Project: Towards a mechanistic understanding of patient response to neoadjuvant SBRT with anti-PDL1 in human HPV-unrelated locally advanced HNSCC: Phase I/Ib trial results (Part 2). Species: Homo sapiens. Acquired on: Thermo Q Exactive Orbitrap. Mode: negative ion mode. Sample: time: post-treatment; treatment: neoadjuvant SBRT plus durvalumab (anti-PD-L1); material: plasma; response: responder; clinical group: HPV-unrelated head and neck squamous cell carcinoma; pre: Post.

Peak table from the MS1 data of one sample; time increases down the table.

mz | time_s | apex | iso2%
392.855 | 49 | 1.8e4 | -
176.975 | 49 | 1.8e4 | -
240.881 | 49 | 1.8e4 | -
398.905 | 49 | 1.8e4 | -
405.028 | 49 | 1.8e4 | -
196.899 | 49 | 1.8e4 | -
250.975 | 49 | 1.7e4 | -
331.039 | 49 | 1.7e4 | -
427.010 | 49 | 1.7e4 | -
354.878 | 49 | 1.6e4 | -
312.893 | 49 | 1.6e4 | -
310.979 | 49 | 1.5e4 | -
316.922 | 49 | 1.5e4 | -
468.854 | 49 | 1.5e4 | -
264.908 | 49 | 1.5e4 | -
138.998 | 49 | 1.5e4 | -
156.964 | 49 | 1.5e4 | -
286.974 | 49 | 1.4e4 | -
330.917 | 49 | 1.4e4 | -
334.930 | 49 | 1.4e4 | -
116.948 | 49 | 1.4e4 | -
88.011 | 49 | 1.3e4 | -
244.874 | 49 | 1.3e4 | -
176.043 | 49 | 1.3e4 | -
100.963 | 49 | 1.1e4 | -
312.927 | 49 | 1.1e4 | -
158.955 | 49 | 1.1e4 | -
448.992 | 49 | 1.1e4 | -
310.968 | 49 | 1.1e4 | -
151.000 | 49 | 1.1e4 | -
156.924 | 49 | 9.1e3 | -
178.933 | 50 | 2.2e4 | -
176.983 | 50 | 1.4e4 | -
178.902 | 50 | 1.6e4 | -
328.879 | 50 | 7.1e3 | -
250.957 | 51 | 8.8e3 | -
184.937 | 51 | 8.6e3 | -
194.905 | 51 | 2.2e4 | -
136.890 | 52 | 1.9e5 | -
122.966 | 52 | 5.9e4 | -
160.892 | 52 | 5.9e4 | -
166.956 | 52 | 3.2e4 | -
134.972 | 52 | 3.0e4 | -
182.988 | 52 | 2.9e4 | -
148.043 | 52 | 2.2e4 | -
184.967 | 52 | 2.1e4 | -
104.034 | 52 | 1.6e4 | -
262.907 | 52 | 1.3e4 | -
140.977 | 52 | 1.2e4 | -
196.868 | 52 | 8.1e3 | -
100.984 | 52 | 1.3e5 | -
248.054 | 52 | 4.5e4 | -
188.905 | 52 | 1.8e4 | -
151.025 | 52 | 1.6e4 | -
150.888 | 52 | 1.2e4 | -
116.958 | 52 | 8.2e3 | -
243.062 | 53 | 4.2e4 | -
202.048 | 53 | 3.4e4 | -
261.942 | 53 | 2.2e4 | -
312.109 | 53 | 2.0e4 | -
188.045 | 53 | 1.3e4 | -
100.022 | 53 | 8.6e3 | -
198.074 | 53 | 1.3e5 | -
170.079 | 53 | 3.6e4 | -
238.067 | 53 | 3.0e4 | -
247.056 | 53 | 2.2e4 | -
165.031 | 53 | 1.4e4 | -
212.090 | 53 | 1.2e4 | -
84.052 | 53 | 9.7e3 | -
214.069 | 53 | 9.7e3 | -
135.893 | 54 | 6.5e4 | -
159.893 | 54 | 6.0e4 | -
225.074 | 54 | 5.4e4 | -
132.922 | 54 | 2.2e4 | -
81.033 | 54 | 2.1e4 | -
137.891 | 54 | 2.1e4 | -
156.920 | 54 | 1.6e4 | -
138.909 | 54 | 1.3e4 | -
156.942 | 54 | 1.3e4 | -
153.018 | 54 | 1.1e4 | -
95.979 | 54 | 1.0e4 | -
92.032 | 54 | 7.5e3 | -
167.031 | 54 | 1.3e5 | -
261.051 | 54 | 4.2e4 | -
692.703 | 54 | 3.1e4 | -
132.899 | 54 | 2.8e4 | -
674.737 | 54 | 2.2e4 | -
472.886 | 54 | 1.6e4 | -
248.934 | 54 | 1.5e4 | -
848.752 | 54 | 1.4e4 | -
263.048 | 54 | 1.3e4 | -
118.898 | 54 | 1.0e4 | -
224.991 | 54 | 9.4e3 | -
282.916 | 54 | 8.4e3 | -
171.019 | 54 | 7.9e3 | -
716.747 | 55 | 1.5e4 | -
724.713 | 55 | 1.2e4 | -
696.744 | 55 | 2.2e5 | -
634.744 | 55 | 1.9e5 | -
702.732 | 55 | 8.0e4 | -
656.726 | 55 | 3.4e4 | -
209.079 | 55 | 2.2e4 | -
98.954 | 55 | 1.9e4 | -
718.728 | 55 | 1.8e4 | -
166.896 | 55 | 1.6e4 | -
76.968 | 55 | 1.4e4 | -
740.709 | 55 | 1.3e4 | -
694.700 | 55 | 9.7e3 | -
96.055 | 55 | 8.0e3 | -
158.892 | 56 | 3.2e4 | -
826.771 | 56 | 2.4e4 | -
159.014 | 56 | 1.9e4 | -
185.081 | 56 | 1.7e4 | -
838.844 | 56 | 1.6e4 | -
714.685 | 56 | 1.1e4 | -
442.866 | 56 | 6.7e3 | -
102.987 | 57 | 2.2e4 | -
159.065 | 57 | 1.8e4 | -
117.003 | 57 | 1.6e4 | -
184.937 | 57 | 1.1e4 | -
754.704 | 57 | 9.3e3 | -
100.022 | 57 | 8.3e3 | -
172.993 | 57 | 1.8e5 | -
187.009 | 57 | 7.6e4 | -
144.998 | 57 | 5.2e4 | -
174.991 | 57 | 5.2e4 | -
132.981 | 57 | 4.7e4 | -
201.025 | 57 | 3.7e4 | -
672.719 | 57 | 3.3e4 | -
134.972 | 57 | 2.7e4 | -
732.721 | 57 | 1.8e4 | -
74.992 | 57 | 1.5e4 | -
671.724 | 57 | 1.4e4 | -
150.947 | 57 | 1.4e4 | -
168.998 | 57 | 1.2e4 | -
161.011 | 57 | 1.2e4 | -
240.981 | 57 | 1.1e4 | -
290.945 | 57 | 1.1e4 | -
652.742 | 57 | 1.0e4 | -
85.998 | 57 | 9.8e3 | -
764.733 | 57 | 9.6e3 | -
118.931 | 57 | 8.8e3 | -
258.994 | 57 | 8.3e3 | -
232.975 | 57 | 7.8e3 | -
711.740 | 57 | 7.1e3 | -
266.941 | 57 | 7.0e3 | -
143.914 | 57 | 6.6e3 | -
90.008 | 58 | 9.7e4 | -
124.014 | 58 | 8.2e4 | -
66.008 | 58 | 6.5e4 | -
80.000 | 58 | 5.9e4 | -
97.003 | 58 | 5.8e4 | -
94.003 | 58 | 4.4e4 | -
118.003 | 58 | 2.9e4 | -
109.003 | 58 | 2.5e4 | -
107.995 | 58 | 1.6e4 | -
82.016 | 58 | 1.3e4 | -
123.030 | 58 | 1.1e4 | -
117.020 | 58 | 1.1e4 | -
98.011 | 58 | 1.0e4 | -
146.996 | 58 | 8.9e3 | -
186.953 | 59 | 1.2e4 | -
131.983 | 59 | 8.6e3 | -
287.045 | 59 | 8.6e3 | -
145.999 | 59 | 8.0e3 | -
734.693 | 59 | 6.5e3 | -
99.990 | 59 | 6.7e4 | -
121.998 | 59 | 2.3e4 | -
132.019 | 59 | 1.4e4 | -
83.000 | 60 | 1.4e4 | -
222.976 | 60 | 9.0e3 | -
173.046 | 60 | 7.7e3 | -
90.970 | 60 | 5.8e4 | -
668.720 | 60 | 1.2e4 | -
196.943 | 60 | 9.6e3 | -
189.007 | 61 | 1.3e4 | -
96.044 | 61 | 1.0e4 | -
95.979 | 61 | 9.1e3 | -
221.946 | 61 | 6.4e3 | -
91.029 | 61 | 1.5e5 | -
650.710 | 61 | 3.8e4 | -
462.842 | 61 | 2.3e4 | -
635.747 | 61 | 2.2e4 | -
164.038 | 61 | 1.6e4 | -
752.680 | 61 | 1.3e4 | -
675.758 | 61 | 1.1e4 | -
346.953 | 61 | 8.9e3 | -
155.960 | 61 | 8.2e3 | -
144.055 | 61 | 7.8e3 | -
276.799 | 62 | 1.5e5 | -
670.721 | 62 | 1.2e5 | -
486.865 | 62 | 1.1e5 | -
696.715 | 62 | 9.6e4 | -
681.753 | 62 | 7.7e4 | -
502.860 | 62 | 7.4e4 | -
710.737 | 62 | 7.2e4 | -
400.865 | 62 | 6.8e4 | -
694.766 | 62 | 4.3e4 | -
474.865 | 62 | 4.2e4 | -
648.739 | 62 | 4.2e4 | -
726.742 | 62 | 3.9e4 | -
730.699 | 62 | 3.6e4 | -
740.675 | 62 | 3.5e4 | -
712.687 | 62 | 3.3e4 | -
518.855 | 62 | 2.8e4 | -
748.737 | 62 | 2.3e4 | -
358.953 | 62 | 2.2e4 | -
570.778 | 62 | 1.7e4 | -
686.687 | 62 | 1.6e4 | -
778.716 | 62 | 1.5e4 | -
310.775 | 62 | 1.5e4 | -
338.769 | 62 | 1.3e4 | -
718.698 | 62 | 1.3e4 | -
314.963 | 62 | 1.3e4 | -
636.759 | 62 | 1.2e4 | -
590.754 | 62 | 1.2e4 | -
708.749 | 62 | 1.0e4 | -
842.736 | 62 | 8.9e3 | -
107.011 | 62 | 1.3e4 | -
144.019 | 62 | 8.2e3 | -
194.891 | 62 | 3.5e4 | -
415.829 | 62 | 1.4e4 | -
458.871 | 63 | 2.3e5 | -
441.863 | 63 | 2.2e5 | -
586.783 | 63 | 1.6e5 | -
612.762 | 63 | 1.4e5 | -
742.721 | 63 | 1.3e5 | -
253.809 | 63 | 1.1e5 | -
756.736 | 63 | 5.4e4 | -
295.807 | 63 | 5.1e4 | -
527.765 | 63 | 5.1e4 | -
764.702 | 63 | 3.8e4 | -
313.951 | 63 | 2.7e4 | -
456.855 | 63 | 2.6e4 | -
481.886 | 63 | 2.2e4 | -
233.081 | 63 | 1.9e4 | -
147.030 | 63 | 1.7e4 | -
740.759 | 63 | 1.6e4 | -
810.707 | 63 | 1.6e4 | -
650.737 | 63 | 1.6e4 | -
732.691 | 63 | 1.4e4 | -
727.744 | 63 | 1.3e4 | -
758.691 | 63 | 1.1e4 | -
171.019 | 63 | 1.1e4 | -
216.900 | 63 | 1.1e4 | -
860.708 | 63 | 1.0e4 | -
760.692 | 63 | 1.0e4 | -
154.025 | 63 | 8.7e3 | -
235.962 | 63 | 7.9e3 | -
282.916 | 63 | 6.4e3 | -
100.932 | 63 | 4.7e4 | -
196.842 | 64 | 1.6e5 | -
189.091 | 64 | 1.4e5 | -
198.839 | 64 | 9.1e4 | -
193.910 | 64 | 5.7e4 | -
204.943 | 64 | 2.9e4 | -
313.826 | 64 | 1.8e4 | -
200.836 | 64 | 1.8e4 | -
129.018 | 64 | 1.7e4 | -
332.945 | 64 | 1.5e4 | -
226.965 | 64 | 1.3e4 | -
190.975 | 64 | 1.2e4 | -
184.976 | 64 | 1.2e4 | -
149.034 | 64 | 1.2e4 | -
210.900 | 64 | 1.1e4 | -
194.056 | 64 | 1.1e4 | -
199.097 | 64 | 1.1e4 | -
206.980 | 64 | 1.0e4 | -
290.945 | 64 | 9.2e3 | -
203.990 | 64 | 2.1e4 | -
131.035 | 64 | 2.0e4 | -
136.014 | 64 | 2.0e4 | -
188.009 | 64 | 1.9e4 | -
170.960 | 64 | 1.1e4 | -
280.920 | 64 | 1.0e4 | -
159.030 | 64 | 9.9e3 | -
145.014 | 64 | 9.0e3 | -
160.976 | 64 | 2.1e5 | -
274.972 | 64 | 5.8e4 | -
192.964 | 64 | 2.2e4 | -
282.936 | 64 | 2.1e4 | -
246.977 | 64 | 1.8e4 | -
218.949 | 64 | 1.8e4 | -
296.953 | 64 | 1.7e4 | -
260.941 | 64 | 1.2e4 | -
76.002 | 64 | 8.2e3 | -
230.982 | 64 | 7.4e3 | -
121.003 | 65 | 1.0e4 | -
218.006 | 65 | 1.0e4 | -
232.974 | 65 | 9.1e3 | -
214.948 | 65 | 4.2e4 | -
276.919 | 65 | 2.4e4 | -
318.929 | 65 | 2.2e4 | -
150.947 | 65 | 1.5e4 | -
134.972 | 65 | 1.4e4 | -
310.931 | 65 | 1.1e4 | -
234.983 | 65 | 1.0e4 | -
154.897 | 65 | 8.2e3 | -
143.034 | 65 | 6.1e3 | -
180.921 | 65 | 6.1e3 | -
342.959 | 65 | 5.8e3 | -
118.965 | 66 | 1.5e5 | -
130.982 | 66 | 7.2e4 | -
136.931 | 66 | 5.8e4 | -
178.942 | 66 | 3.4e4 | -
208.960 | 66 | 2.3e4 | -
138.928 | 66 | 1.8e4 | -
218.959 | 66 | 1.3e4 | -
248.924 | 66 | 1.3e4 | -
196.943 | 66 | 1.2e4 | -
147.920 | 66 | 8.6e3 | -
98.043 | 66 | 7.9e3 | -
172.885 | 66 | 6.5e3 | -
162.967 | 66 | 3.9e4 | -
108.936 | 66 | 1.2e4 | -
212.932 | 66 | 1.2e4 | -
156.920 | 66 | 1.0e4 | -
248.909 | 66 | 9.1e3 | -
161.947 | 66 | 7.6e3 | -
189.966 | 66 | 6.2e3 | -
303.952 | 67 | 1.7e4 | -
270.975 | 67 | 1.3e4 | -
226.927 | 67 | 1.0e4 | -
238.954 | 67 | 1.0e4 | -
315.924 | 67 | 9.6e3 | -
189.077 | 68 | 7.7e3 | -
192.928 | 68 | 2.0e4 | -
220.959 | 68 | 1.6e4 | -
264.943 | 68 | 1.1e4 | -
204.919 | 68 | 7.6e3 | -
130.050 | 68 | 7.0e3 | -
94.979 | 69 | 2.0e5 | -
91.029 | 69 | 1.8e5 | -
125.034 | 69 | 9.5e4 | -
111.019 | 69 | 8.5e4 | -
108.019 | 69 | 8.2e4 | -
101.034 | 69 | 4.3e4 | -
65.997 | 69 | 4.2e4 | -
115.014 | 69 | 2.4e4 | -
148.948 | 69 | 1.5e4 | -
135.030 | 69 | 1.5e4 | -
150.953 | 69 | 1.4e4 | -
129.018 | 69 | 1.3e4 | -
128.045 | 69 | 1.1e4 | -
161.011 | 69 | 1.1e4 | -
168.040 | 69 | 1.1e4 | -
112.050 | 69 | 9.6e3 | -
87.027 | 69 | 9.3e3 | -
176.951 | 69 | 9.1e3 | -
105.959 | 69 | 8.8e3 | -
194.923 | 69 | 8.5e3 | -
175.951 | 69 | 8.4e3 | -
151.061 | 69 | 8.0e3 | -
144.040 | 69 | 7.3e3 | -
118.013 | 69 | 6.3e3 | -
122.035 | 69 | 1.1e5 | -
96.008 | 69 | 6.1e4 | -
141.029 | 69 | 2.8e4 | -
293.942 | 69 | 2.7e4 | -
117.029 | 69 | 1.7e4 | -
288.778 | 69 | 1.5e4 | -
290.935 | 69 | 1.2e4 | -
289.937 | 69 | 1.2e4 | -
189.931 | 69 | 7.9e3 | -
107.024 | 70 | 1.1e5 | -
84.008 | 70 | 9.5e4 | -
72.992 | 70 | 7.1e4 | -
93.008 | 70 | 6.1e4 | -
150.030 | 70 | 2.3e4 | -
96.019 | 70 | 1.9e4 | -
89.013 | 70 | 1.5e4 | -
85.998 | 70 | 1.4e4 | -
243.909 | 70 | 1.1e4 | -
162.030 | 70 | 8.4e3 | -
154.927 | 70 | 6.9e3 | -
138.030 | 70 | 3.0e4 | -
120.019 | 70 | 4.5e4 | -
136.039 | 72 | 6.5e3 | -
184.976 | 72 | 8.2e3 | -
129.054 | 73 | 2.4e5 | -
190.099 | 73 | 2.2e5 | -
73.028 | 73 | 2.0e5 | -
319.050 | 73 | 1.1e5 | -
142.899 | 73 | 6.2e4 | -
251.092 | 73 | 6.2e4 | -
156.894 | 73 | 5.5e4 | -
223.097 | 73 | 5.3e4 | -
206.861 | 73 | 4.7e4 | -
152.045 | 73 | 3.6e4 | -
471.202 | 73 | 3.6e4 | -
159.102 | 73 | 3.6e4 | -
188.001 | 73 | 3.5e4 | -
132.899 | 73 | 3.4e4 | -
226.830 | 73 | 3.3e4 | -
313.075 | 73 | 3.2e4 | -
118.925 | 73 | 3.1e4 | -
291.055 | 73 | 3.1e4 | -
325.067 | 73 | 3.1e4 | -
267.087 | 73 | 2.8e4 | -
207.102 | 73 | 2.7e4 | -
